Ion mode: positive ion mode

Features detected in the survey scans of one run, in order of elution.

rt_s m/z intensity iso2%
938 660.641 6.9e1 -
938 497.373 4.8e1 -
938 354.297 4.6e1 -
938 528.549 3.9e1 -
938 339.269 3.5e1 -
938 744.585 3.5e1 -
939 533.481 1.5e2 -
939 599.513 1.2e2 -
939 511.497 1.1e2 -
939 466.432 1.1e2 -
939 553.546 1.0e2 -
939 366.323 7.7e1 -
939 411.354 7.5e1 -
939 377.305 5.8e1 -
939 527.536 5.2e1 -
939 460.375 5.2e1 -
939 790.591 4.9e1 -
939 282.277 4.8e1 -
939 353.286 3.8e1 -
939 395.228 3.7e1 -
939 716.699 3.5e1 -
939 606.586 1.2e2 -
939 497.479 1.1e2 -
939 558.500 9.7e1 -
939 616.581 9.4e1 -
939 379.304 8.1e1 -
939 408.365 5.8e1 -
939 699.583 5.7e1 -
939 327.264 4.4e1 -
939 927.271 3.6e1 -
939 375.281 3.6e1 -
940 542.449 1.3e2 -
940 471.363 7.5e1 -
940 655.555 7.3e1 -
940 539.424 6.2e1 -
940 660.509 6.2e1 -
940 363.282 6.1e1 -
940 273.171 4.7e1 -
940 352.302 3.9e1 -
940 395.338 3.9e1 -
940 579.530 1.4e2 -
940 506.462 1.3e2 -
940 425.371 8.2e1 -
940 146.986 5.5e1 -
940 715.618 4.8e1 -
940 511.393 4.7e1 -
940 420.349 3.8e1 -
940 405.327 3.6e1 -
941 523.498 1.6e2 -
941 518.468 1.3e2 -
941 478.433 1.0e2 -
941 717.563 3.4e1 -
941 339.351 3.4e1 -
941 594.584 1.2e2 -
941 466.421 1.1e2 -
941 626.560 9.7e1 -
941 636.635 9.7e1 -
941 567.555 9.6e1 -
941 391.288 6.9e1 -
941 474.393 6.3e1 -
941 660.653 6.2e1 -
941 384.350 6.1e1 -
941 339.276 3.9e1 -
942 496.480 1.6e2 -
942 590.555 1.4e2 -
942 618.593 1.0e2 -
942 484.490 8.4e1 -
942 553.556 8.2e1 -
942 366.316 8.0e1 -
942 450.398 7.8e1 -
942 397.340 7.0e1 -
942 514.435 6.9e1 -
942 462.402 5.8e1 -
942 760.571 3.7e1 -
942 795.565 3.6e1 -
942 526.532 1.1e2 -
942 598.518 1.1e2 -
942 542.442 1.0e2 -
942 341.287 5.4e1 -
942 542.559 4.9e1 -
942 652.671 4.3e1 -
942 494.822 3.9e1 -
942 165.993 3.4e1 -
943 487.394 1.5e2 -
943 490.424 1.0e2 -
943 243.888 1.0e2 -
943 443.345 9.7e1 -
943 671.571 8.2e1 -
943 596.615 8.0e1 -
943 351.277 5.3e1 -
943 393.316 5.1e1 -
943 442.426 5.0e1 -
943 486.502 4.0e1 -
943 689.682 3.3e1 -
943 564.544 1.7e2 -
943 576.544 1.6e2 -
943 571.486 1.4e2 -
943 658.521 1.3e2 -
943 556.462 1.3e2 -
943 540.545 1.2e2 -
943 513.424 1.2e2 -
943 642.555 1.0e2 -
943 648.635 9.6e1 -
943 484.483 9.5e1 -
943 443.339 9.3e1 -
943 568.581 8.4e1 -
943 422.367 7.4e1 -
943 427.389 6.3e1 -
943 644.502 5.6e1 -
943 678.254 3.8e1 -
944 338.345 1.5e2 -
944 555.459 1.0e2 -
944 424.370 1.0e2 -
944 397.349 6.3e1 -
944 661.484 3.4e1 -
944 402.296 3.4e1 -
944 406.336 3.1e1 -
944 521.473 1.7e2 -
944 578.556 1.6e2 -
944 532.482 1.6e2 -
944 588.540 1.4e2 -
944 411.363 9.1e1 -
944 469.448 8.9e1 -
944 609.515 7.5e1 -
944 701.612 6.1e1 -
944 391.292 6.1e1 -
944 353.288 4.8e1 -
945 533.474 1.7e2 -
945 508.484 1.6e2 -
945 338.341 1.4e2 -
945 544.479 1.1e2 -
945 558.490 1.0e2 -
945 630.596 9.0e1 -
945 554.456 8.4e1 -
945 471.372 8.3e1 -
945 659.522 7.2e1 -
945 497.398 5.5e1 -
945 555.566 5.3e1 -
945 744.581 4.7e1 -
945 406.342 4.2e1 -
945 542.450 1.2e2 -
945 584.497 1.2e2 -
945 539.533 1.1e2 -
945 662.662 6.7e1 -
945 429.320 6.5e1 -
945 651.543 4.4e1 -
945 514.533 4.3e1 -
946 499.401 1.3e2 -
946 590.563 1.3e2 -
946 421.357 1.2e2 -
946 611.517 8.7e1 -
946 182.965 8.5e1 -
946 664.675 5.5e1 -
946 453.784 4.3e1 -
946 566.453 4.0e1 -
946 526.542 1.1e2 -
946 357.269 8.2e1 -
946 469.359 7.0e1 -
946 655.554 6.6e1 -
946 707.504 5.5e1 -
946 336.298 4.6e1 -
947 506.461 1.7e2 -
947 578.561 1.7e2 -
947 554.560 1.4e2 -
947 605.548 1.4e2 -
947 575.527 1.3e2 -
947 555.472 1.2e2 -
947 511.503 1.1e2 -
947 669.581 8.6e1 -
947 747.574 5.2e1 -
947 791.599 4.0e1 -
947 537.511 1.7e2 -
947 604.572 1.2e2 -
947 630.593 1.1e2 -
947 648.639 1.0e2 -
947 434.366 6.1e1 -
947 456.445 5.7e1 -
947 417.309 5.7e1 -
947 273.168 5.2e1 -
947 367.313 4.8e1 -
947 442.439 4.7e1 -
947 597.629 3.7e1 -
948 592.566 1.7e2 -
948 512.514 1.2e2 -
948 553.541 1.1e2 -
948 540.446 1.0e2 -
948 616.479 1.0e2 -
948 653.558 7.5e1 -
948 486.391 5.3e1 -
948 355.296 5.0e1 -
948 469.444 1.1e2 -
948 646.613 1.0e2 -
948 511.401 9.3e1 -
948 644.605 8.1e1 -
948 717.589 5.0e1 -
948 354.292 4.9e1 -
948 711.619 4.9e1 -
948 217.105 4.3e1 -
949 542.440 1.4e2 -
949 525.511 1.4e2 -
